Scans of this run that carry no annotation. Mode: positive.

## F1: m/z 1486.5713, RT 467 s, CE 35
**above 20% of base peak** 1486.567
**5-20%** 129.102	165.173	165.191	165.210	226.119	230.114	354.177	358.172	462.219	469.204
**below 5%** 119.081	165.155	165.228	195.076	575.303	598.247	729.286	761.403	874.484	1464.749	1484.235

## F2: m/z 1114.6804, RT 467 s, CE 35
**above 20% of base peak** 120.080	129.102	148.060	230.113	358.171	462.219	575.302	761.402	874.485	1096.921	1097.046	1097.176	1097.298	1113.051

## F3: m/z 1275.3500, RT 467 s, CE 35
**above 20% of base peak** 129.102	141.624	141.640	178.290	230.113	358.171	462.219	575.302	761.402	762.402	1253.770	1275.349
**5-20%** 120.080	136.075	141.656	226.118	373.135	1183.418	1183.585	1262.302	1266.338	1272.763

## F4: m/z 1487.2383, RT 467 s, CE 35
**above 20% of base peak** 1487.240
**5-20%** 129.102	165.191	165.210	165.228	178.292	226.118	230.113	354.176	358.171	462.219	469.203	575.302	761.401	1427.548
**below 5%** 119.081	165.173	165.247	195.076	598.246	729.285	1479.714

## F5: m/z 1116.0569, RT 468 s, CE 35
**above 20% of base peak** 120.080	129.102	148.060	178.290	334.124	358.171	462.219	575.304	674.374	761.401	762.410	874.486	1096.917	1097.049	1097.179	1113.176

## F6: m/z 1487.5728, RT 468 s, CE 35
**above 20% of base peak** 129.102	178.291	230.113	358.171	462.218	469.203	1487.577
**5-20%** 120.080	136.075	165.228	165.247	178.281	226.118	242.186	354.177	575.303	729.286	761.406	762.404	1436.713	1484.402	1485.072

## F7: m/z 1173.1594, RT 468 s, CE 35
**above 20% of base peak** 129.102	217.082	245.077	462.219	761.403	1173.157
**5-20%** 148.060	178.285	376.117	575.303	874.485	1151.718	1151.863	1152.008	1152.151	1152.293	1170.294	1170.590

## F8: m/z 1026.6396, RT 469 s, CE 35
**above 20% of base peak** 120.080	129.102	148.060	217.082	245.077	376.117	462.220	575.304	761.404	874.489	1008.260	1026.643
**5-20%** 875.491	1007.883	1008.010

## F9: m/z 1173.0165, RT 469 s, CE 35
**above 20% of base peak** 217.082	245.077	462.220	1173.016
**5-20%** 129.102	148.060	376.117	575.304	761.405	874.489	1151.866	1152.010	1152.152	1170.446

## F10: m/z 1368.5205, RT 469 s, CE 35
**above 20% of base peak** 1303.499	1368.516
**5-20%** 129.102	178.293	217.081	245.076	274.091	462.218	575.302	761.401	1274.060	1274.203	1274.347	1274.491	1274.635	1274.918	1275.066	1303.214	1303.356	1303.643	1303.790	1303.932

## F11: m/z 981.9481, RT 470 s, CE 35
**above 20% of base peak** 120.080	136.075	147.076	248.124	416.213	979.612	979.722	979.835	979.945	980.057	981.947
**5-20%** 398.203	702.341	979.387	979.497	980.169

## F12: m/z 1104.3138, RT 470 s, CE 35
**above 20% of base peak** 416.214	1104.314
**5-20%** 120.080	129.102	136.075	147.076	248.124	398.203	417.217	702.342	1101.812	1101.937	1102.063	1102.192	1102.314	1102.441	1102.567

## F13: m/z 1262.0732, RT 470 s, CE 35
**above 20% of base peak** 416.214	1262.071
**5-20%** 129.102	248.124	398.203	1259.354	1259.781
**below 5%** 120.080	136.075	140.197	140.213	140.229	140.244	147.076	270.144	417.216	440.213	1259.209	1259.496	1259.639	1259.925	1260.068

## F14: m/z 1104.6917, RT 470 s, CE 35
**above 20% of base peak** 120.080	136.075	147.076	248.123	416.213	1102.055	1102.186	1102.315	1102.442	1104.688
**5-20%** 129.102	178.285	398.202	417.216	702.340	1101.812	1101.931

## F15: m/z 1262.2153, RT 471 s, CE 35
**above 20% of base peak** 416.214	1262.217
**5-20%** 120.080	129.102	140.213	140.229	147.076	178.283	178.293	248.124	270.144	398.203	417.216	1259.350	1259.501	1259.647
**below 5%** 136.075	140.197	440.214	457.240	1255.496	1259.779

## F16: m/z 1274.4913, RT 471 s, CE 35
**above 20% of base peak** 1274.491
**5-20%** 129.102	230.113	358.171	462.219
**below 5%** 136.075	141.593	141.609	141.624	141.640	149.604	149.614	149.625	226.118	761.400	874.484	1242.047	1253.480	1253.630	1269.749	1271.773	1272.195

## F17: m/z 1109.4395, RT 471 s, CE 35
**above 20% of base peak** 248.124	416.214	1109.440
**5-20%** 120.080	129.102	136.075	147.076	178.284	398.203	417.217	440.213	702.341	1106.935	1107.064	1107.184	1107.312	1107.436	1107.562

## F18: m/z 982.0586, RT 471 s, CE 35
**above 20% of base peak** 120.080	136.075	147.076	178.290	248.124	416.214	951.260	975.557	979.499	979.721	979.833	979.942	980.279	982.057
**5-20%** 948.732	979.386

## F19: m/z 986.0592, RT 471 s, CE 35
**above 20% of base peak** 120.080	136.075	147.076	248.124	416.214	983.942	984.055	984.166	984.279	984.391	984.506	986.057
**5-20%** 417.217	702.341	983.832

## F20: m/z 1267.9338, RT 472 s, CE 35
**above 20% of base peak** 416.214	1267.931
**5-20%** 120.080	129.102	136.075	178.293	248.124	398.203	417.217	440.214	1265.632
**below 5%** 140.832	140.848	140.863	140.879	147.076	169.097	230.113	270.145	1265.354	1265.493	1265.784

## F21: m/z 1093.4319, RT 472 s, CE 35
**above 20% of base peak** 120.080	288.155	1091.056	1093.432
**5-20%** 129.102	136.075	169.097	178.292	270.145	440.214	574.284	1078.428	1090.796	1090.932	1091.182	1091.304	1091.428	1091.561

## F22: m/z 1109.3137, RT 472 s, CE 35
**above 20% of base peak** 120.080	178.289	248.123	416.213	1109.311
**5-20%** 136.075	147.076	398.203	417.216	440.213	702.339	1106.807	1106.939	1107.063	1107.185	1107.313

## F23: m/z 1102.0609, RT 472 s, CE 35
**above 20% of base peak** 416.214	1099.935	1102.061
**5-20%** 120.080	136.075	147.076	248.124	398.203	417.217	440.214	702.342	1099.562	1099.809	1100.059	1100.186	1100.311

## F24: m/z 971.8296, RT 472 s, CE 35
**above 20% of base peak** 120.080	136.075	178.285	178.295	288.155	919.369	958.597	958.823	969.719	969.830	970.049	970.162	971.825

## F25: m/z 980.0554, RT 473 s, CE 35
**above 20% of base peak** 120.080	136.075	147.076	178.284	248.124	416.214	417.216	702.341	977.608	977.719	977.831	977.945	978.055	978.167	980.055

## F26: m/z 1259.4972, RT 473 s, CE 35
**above 20% of base peak** 1259.493
**5-20%** 129.102	248.124	416.214	440.214
**below 5%** 120.081	136.076	139.911	139.927	139.943	139.959	139.974	139.990	147.076	169.097	230.114	270.145	398.203	417.217	1253.199	1257.207	1257.354

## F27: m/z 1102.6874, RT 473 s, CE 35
**above 20% of base peak** 120.080	136.075	147.076	178.290	248.124	416.214	702.341	1099.808	1099.936	1100.058	1100.184	1100.312	1102.687
**5-20%** 129.102	398.203	440.213	1099.682

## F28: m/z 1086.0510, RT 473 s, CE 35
**above 20% of base peak** 120.080	136.075	288.155	1083.928	1084.181	1086.055
**5-20%** 129.102	169.097	270.145	440.214	574.284	1083.552	1083.676	1083.803	1084.055	1084.305

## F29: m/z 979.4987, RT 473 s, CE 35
**above 20% of base peak** 120.080	136.075	147.076	248.124	416.214	702.341	977.607	977.720	977.832	977.944	979.497
**5-20%** 398.203	417.216

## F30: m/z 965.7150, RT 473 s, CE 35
**above 20% of base peak** 120.080	136.075	178.291	288.155	574.284	963.382	963.491	963.602	963.713	963.821	963.939	965.715
**5-20%** 169.097	270.145	952.599	964.051

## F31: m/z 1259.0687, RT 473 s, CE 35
**above 20% of base peak** 416.214	1259.067
**5-20%** 120.080	129.102	136.075	139.911	139.927	139.942	139.958	147.076	178.284	248.124	270.144	398.203	417.217	440.214	1257.209	1257.498
**below 5%** 169.097	230.113	1256.493	1256.920

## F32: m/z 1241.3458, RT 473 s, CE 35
**above 20% of base peak** 1241.349
**5-20%** 169.097	288.156	440.214
**below 5%** 120.080	129.102	136.075	137.878	137.894	137.910	137.926	137.942	141.102	178.286	216.098	270.145	289.159	422.204	1238.494	1238.628	1238.916	1239.200

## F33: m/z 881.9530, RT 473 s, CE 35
**above 20% of base peak** 120.080	136.075	416.213	879.947	880.048	880.149	880.250	880.349	881.948
**5-20%** 130.049	147.076	149.612	248.124	398.202	643.791	702.340	879.846	880.447

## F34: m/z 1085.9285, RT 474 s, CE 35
**above 20% of base peak** 120.080	136.075	169.097	178.288	288.155	1071.045	1083.802	1083.921	1084.051	1084.300	1085.925
**5-20%** 129.102	1071.294	1083.672	1084.178

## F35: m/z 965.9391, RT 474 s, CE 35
**above 20% of base peak** 120.080	136.075	178.286	270.144	288.155	440.213	574.283	963.380	963.488	963.602	963.712	963.825	963.935

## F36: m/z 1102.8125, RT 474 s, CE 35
**above 20% of base peak** 120.080	136.075	147.076	178.286	248.123	416.213	417.216	440.213	702.340	1097.806	1099.802	1099.933	1102.807
**5-20%** 129.102	398.203

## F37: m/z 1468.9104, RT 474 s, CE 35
**above 20% of base peak** 416.214	1468.908
**5-20%** 129.102	163.229	163.247	163.266	178.286	248.124	270.144	398.203	417.217	440.214
**below 5%** 120.080	136.075	147.076	163.210	163.284	169.097	230.113	422.203	1461.734	1466.742

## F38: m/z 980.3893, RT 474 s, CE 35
**above 20% of base peak** 120.080	136.075	147.076	149.604	149.615	149.625	248.124	398.202	416.213	440.212	702.340	977.828	977.941	978.052	978.165	978.276	978.496	980.390
**5-20%** 417.216

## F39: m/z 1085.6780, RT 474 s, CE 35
**above 20% of base peak** 120.080	136.075	169.096	178.291	288.155	1081.673	1083.671	1083.925
**5-20%** 178.282	270.144	440.213	1071.169	1071.293	1083.798

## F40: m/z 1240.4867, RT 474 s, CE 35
**above 20% of base peak** 120.080	129.102	136.075	137.910	137.926	141.102	169.097	178.292	270.144	288.155	440.213	1238.915
**5-20%** 137.894	137.942	137.957	178.282	289.158	422.202	1224.195	1229.296	1238.770

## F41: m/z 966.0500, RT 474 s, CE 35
**above 20% of base peak** 120.080	136.075	169.096	178.282	178.293	270.144	288.155	963.489	963.601	963.714	963.824	963.939

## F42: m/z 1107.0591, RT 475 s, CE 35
**above 20% of base peak** 120.080	178.285	178.295	416.213	1107.057
**5-20%** 129.102	136.075	147.076	230.113	248.123	270.144	288.154	417.214	440.213	1104.936	1105.435

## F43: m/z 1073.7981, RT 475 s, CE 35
**above 20% of base peak** 120.080	187.107	1073.797
**5-20%** 129.102	136.075	440.213	1071.170	1071.295	1071.420	1071.668

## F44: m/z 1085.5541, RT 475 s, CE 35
**above 20% of base peak** 120.080	129.102	136.075	169.096	288.155	574.283	1083.924
**5-20%** 270.145	1053.964

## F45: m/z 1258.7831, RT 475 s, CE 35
**above 20% of base peak** 120.080	178.284	178.294	248.124	416.213	440.212
**5-20%** 129.102	136.075	139.959	139.991	147.076	230.113	270.145	398.202	417.216	422.204	1166.932	1206.757	1224.632	1244.186	1253.346	1256.416

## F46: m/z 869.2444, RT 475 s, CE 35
**above 20% of base peak** 120.080	136.075	178.285	178.294	288.155	574.283	863.761	863.891	864.002	864.654	865.435	866.210	867.138	867.238	867.343	867.442	867.539	867.633	867.740	869.243

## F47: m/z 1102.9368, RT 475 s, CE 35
**above 20% of base peak** 120.080	129.102	136.075	147.076	149.588	149.596	149.606	149.617	149.627	178.287	248.123	416.213	440.215	1100.058	1100.431	1100.566
**5-20%** 149.636	417.215

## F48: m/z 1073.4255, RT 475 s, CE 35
**above 20% of base peak** 120.080	178.290	187.108	1071.175	1073.425
**5-20%** 129.102	136.075	440.215	1050.159	1066.119	1071.305

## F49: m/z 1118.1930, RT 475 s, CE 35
**above 20% of base peak** 178.288	416.213	1118.189
**5-20%** 120.080	129.102	130.049	136.075	147.076	248.124	398.203	417.216	440.213	702.340	1112.432	1115.935	1116.059	1116.182	1116.312	1116.434	1116.567

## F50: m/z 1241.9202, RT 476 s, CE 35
**above 20% of base peak** 288.155	1241.916
**5-20%** 120.080	129.102	136.075	137.926	137.942	141.102	169.097	178.291	270.144	440.213	1180.464	1185.605	1200.904	1224.045	1230.629	1235.342	1238.633	1239.062	1239.209	1239.633

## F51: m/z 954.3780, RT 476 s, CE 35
**above 20% of base peak** 120.080	136.075	187.108	954.380
**5-20%** 129.102	178.292	440.215	473.236	952.044	952.268	952.486	952.603

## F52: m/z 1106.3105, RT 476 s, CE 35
**above 20% of base peak** 178.287	1106.305
**5-20%** 120.080	129.102	136.075	288.154	416.214	440.213	909.638	969.913	1087.464	1091.679	1098.424	1103.805	1103.929	1104.185	1104.467

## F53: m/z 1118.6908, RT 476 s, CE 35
**above 20% of base peak** 120.080	147.076	149.600	149.609	149.620	416.213	1003.498	1116.307	1118.690
**5-20%** 136.075	149.591	149.630	248.123	1093.879	1115.136	1115.814	1116.060	1116.444

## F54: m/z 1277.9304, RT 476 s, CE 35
**above 20% of base peak** 416.214	1277.931
**5-20%** 129.102	136.075	178.290	248.124	417.216	440.213	1259.494	1259.640	1259.785	1259.925	1275.212	1275.491	1275.652	1276.237
**below 5%** 120.080	147.076	270.144	398.203	1259.064	1275.362

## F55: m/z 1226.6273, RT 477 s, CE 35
**above 20% of base peak** 1226.622
**5-20%** 120.080	136.075	178.283	178.294	187.107	440.213	1224.326
**below 5%** 129.102	136.290	136.306	136.322	1080.046	1200.036	1200.182	1203.862	1211.759	1220.461	1222.116	1222.614	1224.625	1224.879

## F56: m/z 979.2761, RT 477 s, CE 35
**above 20% of base peak** 120.080	136.075	147.076	248.123	398.203	416.214	702.341	970.777	975.713	977.494	977.603	977.718
**5-20%** 969.484

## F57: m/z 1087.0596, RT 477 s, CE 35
**above 20% of base peak** 120.080	178.288	288.155	1084.173	1084.678	1087.059
**5-20%** 129.102	136.075	270.144	1052.839	1074.938	1075.907	1084.305	1085.057	1085.558

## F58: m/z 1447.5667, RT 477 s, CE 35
**above 20% of base peak** 1447.563
**5-20%** 120.080	129.102	141.102	160.876	169.097	178.290	288.155	440.213
**below 5%** 136.075	138.055	160.839	160.858	160.894	160.913	270.144	416.212	422.203	1444.544	1444.903	1445.109	1445.186

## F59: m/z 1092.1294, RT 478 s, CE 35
**above 20% of base peak** 1092.128
**5-20%** 129.102	178.287	977.494	1089.549
**below 5%** 121.315	121.330	200.102	651.997	652.335	804.415	977.998	1013.015	1013.515	1014.019	1075.224	1083.541	1089.976

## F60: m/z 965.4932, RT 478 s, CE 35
**above 20% of base peak** 120.080	136.075	178.284	178.294	288.155	574.282	959.501	963.377	963.489	963.600	963.714	963.822	963.937	965.494

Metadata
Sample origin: Homo sapiens
Instrument: Thermo Orbitrap Fusion Lumos Tribrid
Method: reversed-phase positive
Clinical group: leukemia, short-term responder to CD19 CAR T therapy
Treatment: CD19 CAR T cell therapy
Material: bone marrow serum
Time: day 28 after CAR T infusion
Sample: outcome: Short term responders
Project: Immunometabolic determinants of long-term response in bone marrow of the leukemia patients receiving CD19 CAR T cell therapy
